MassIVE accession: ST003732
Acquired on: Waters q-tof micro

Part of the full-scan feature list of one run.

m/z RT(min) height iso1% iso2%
940.806 7.49 1.8e3 65 -
868.741 7.49 8.0e3 65 -
996.808 7.49 2.0e3 - -
917.779 7.49 1.4e3 - -
909.772 7.50 3.8e3 46 -
889.669 7.50 3.7e3 - -
1000.827 7.50 2.3e3 - -
722.513 7.50 1.8e3 24 -
913.785 7.50 1.4e3 - -
1006.826 7.50 1.9e3 - -
1003.778 7.50 1.4e3 - -
914.795 7.51 4.9e3 58 75
1013.832 7.51 2.9e3 84 -
908.756 7.51 1.4e3 - -
987.814 7.51 5.0e3 72 22
993.733 7.51 3.9e3 73 39
892.687 7.51 3.2e3 42 -
972.804 7.51 9.7e3 81 51
949.798 7.51 3.3e3 - -
891.684 7.52 5.6e3 - -
977.760 7.52 3.8e3 - -
963.806 7.52 2.2e3 - -
926.731 7.52 4.1e3 - -
943.710 7.52 3.1e3 52 -
866.673 7.52 2.5e3 - -
226.952 7.52 2.4e3 - -
967.717 7.53 6.8e3 71 41
961.809 7.53 5.2e3 - -
911.781 7.53 4.3e3 - -
942.799 7.53 1.5e3 - -
989.817 7.53 1.4e3 - -
951.744 7.53 6.1e3 74 29
1006.817 7.53 1.6e3 - -
1009.834 7.53 2.7e3 - -
998.832 7.53 2.1e3 - -
875.712 7.54 5.7e3 62 30
963.813 7.54 2.7e3 - -
709.533 7.54 2.5e3 - -
847.755 7.54 1.7e3 - -
978.801 7.54 1.6e3 - -
